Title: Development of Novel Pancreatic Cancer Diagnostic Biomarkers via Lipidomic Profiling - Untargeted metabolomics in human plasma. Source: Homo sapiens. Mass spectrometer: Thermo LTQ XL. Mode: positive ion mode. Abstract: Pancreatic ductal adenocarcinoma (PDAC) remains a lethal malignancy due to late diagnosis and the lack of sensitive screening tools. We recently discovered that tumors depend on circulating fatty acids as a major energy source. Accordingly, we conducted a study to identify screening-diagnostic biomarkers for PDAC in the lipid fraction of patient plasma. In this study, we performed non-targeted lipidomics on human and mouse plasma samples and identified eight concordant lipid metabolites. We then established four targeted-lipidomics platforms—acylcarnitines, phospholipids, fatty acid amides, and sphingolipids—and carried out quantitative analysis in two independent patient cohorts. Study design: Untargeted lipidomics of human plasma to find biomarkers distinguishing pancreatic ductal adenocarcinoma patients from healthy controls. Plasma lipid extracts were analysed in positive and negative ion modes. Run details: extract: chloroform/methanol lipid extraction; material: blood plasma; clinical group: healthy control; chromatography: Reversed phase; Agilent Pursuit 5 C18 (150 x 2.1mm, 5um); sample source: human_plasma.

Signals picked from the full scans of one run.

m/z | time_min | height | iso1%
782.567 | 6.45 | 7.3e5 | 46
62.067 | 6.48 | 6.1e4 | -
759.570 | 6.55 | 4.8e5 | -
758.566 | 6.58 | 1.1e6 | -
760.572 | 6.58 | 1.3e5 | -
242.283 | 6.69 | 3.6e5 | -
209.050 | 6.70 | 1.7e5 | -
185.092 | 6.70 | 1.2e5 | -
195.035 | 6.70 | 1.1e5 | -
379.352 | 6.71 | 9.8e5 | 20
83.046 | 6.72 | 8.5e4 | -
766.571 | 6.73 | 1.0e5 | -
452.480 | 6.83 | 3.5e5 | -
426.355 | 6.83 | 1.5e5 | -
784.581 | 6.84 | 1.1e6 | 51
792.587 | 6.85 | 2.7e5 | -
121.121 | 6.86 | 5.8e6 | -
61.064 | 6.86 | 2.9e6 | -
810.596 | 6.87 | 3.1e5 | -
369.349 | 6.88 | 1.5e6 | 29
742.570 | 6.88 | 1.4e6 | 48
768.587 | 6.92 | 1.3e6 | 48
772.581 | 6.93 | 4.9e5 | 49
426.356 | 6.94 | 2.7e5 | -
258.278 | 6.95 | 9.0e5 | 15
794.601 | 6.95 | 3.6e5 | -
199.168 | 6.97 | 9.1e4 | -
195.035 | 6.98 | 1.3e5 | -
731.602 | 7.00 | 3.1e5 | 45
834.596 | 7.00 | 9.7e4 | -
734.566 | 7.02 | 1.1e5 | -
760.583 | 7.10 | 1.0e6 | 46
810.596 | 7.19 | 3.1e5 | 50
185.092 | 7.24 | 1.4e5 | -
281.171 | 7.24 | 7.6e4 | -
786.597 | 7.32 | 7.8e5 | 50
115.230 | 7.34 | 4.9e4 | -
143.045 | 7.47 | 1.2e5 | -
185.092 | 7.48 | 1.7e5 | -
744.588 | 7.48 | 8.9e4 | -
157.083 | 7.49 | 1.8e5 | -
199.168 | 7.49 | 1.0e5 | -
281.171 | 7.50 | 2.7e5 | -
83.046 | 7.50 | 1.8e5 | -
812.613 | 7.59 | 2.7e5 | 56
752.556 | 7.61 | 1.3e5 | -
480.512 | 7.70 | 1.1e6 | 35
746.603 | 7.70 | 2.0e5 | -
157.083 | 7.70 | 1.3e5 | -
636.553 | 7.72 | 1.7e5 | -
258.278 | 7.73 | 1.1e6 | 18
770.603 | 7.75 | 1.7e5 | -
199.168 | 7.75 | 1.2e5 | -
276.215 | 7.76 | 1.2e5 | -
796.618 | 7.80 | 2.7e5 | 46
149.116 | 7.80 | 1.6e5 | -
728.556 | 7.80 | 1.5e5 | -
759.633 | 7.87 | 5.1e5 | 48
185.092 | 7.88 | 6.8e5 | -
143.045 | 7.88 | 4.8e5 | -
115.014 | 7.88 | 2.1e5 | -
100.998 | 7.88 | 1.7e5 | -
157.061 | 7.89 | 1.9e5 | -
83.046 | 7.94 | 2.2e5 | -
788.613 | 7.99 | 4.1e5 | 44
785.650 | 8.08 | 2.4e5 | 47
811.665 | 8.16 | 4.8e5 | 52
115.014 | 8.26 | 1.5e5 | -
157.083 | 8.30 | 3.1e5 | -
258.278 | 8.31 | 1.1e6 | 17
398.361 | 8.31 | 1.5e5 | -
391.282 | 8.32 | 2.4e5 | -
313.272 | 8.32 | 1.7e5 | -
612.554 | 8.34 | 2.5e5 | -
149.116 | 8.43 | 1.6e5 | -
638.569 | 8.44 | 2.0e5 | -
276.215 | 8.44 | 1.7e5 | -
773.649 | 8.47 | 5.8e5 | 47
199.168 | 8.50 | 1.6e5 | -
259.189 | 8.54 | 2.1e6 | -
135.101 | 8.54 | 3.9e5 | -
647.456 | 8.55 | 4.6e5 | 45
800.669 | 8.55 | 2.4e5 | -
115.014 | 8.57 | 2.7e5 | -
185.092 | 8.58 | 7.1e5 | -
143.045 | 8.58 | 4.8e5 | -
799.666 | 8.61 | 4.4e5 | -
508.543 | 8.69 | 1.5e6 | -
509.546 | 8.72 | 5.8e5 | -
272.294 | 8.72 | 4.5e5 | -
281.171 | 8.76 | 8.5e5 | -
157.083 | 8.76 | 3.6e5 | -
260.192 | 8.76 | 3.4e5 | -
466.495 | 8.80 | 3.3e5 | -
104.114 | 8.83 | 1.8e5 | -
787.666 | 8.95 | 4.0e5 | 51
143.045 | 9.02 | 4.9e5 | -
100.998 | 9.02 | 1.8e5 | -
157.061 | 9.03 | 2.0e5 | -
185.092 | 9.04 | 6.8e5 | -
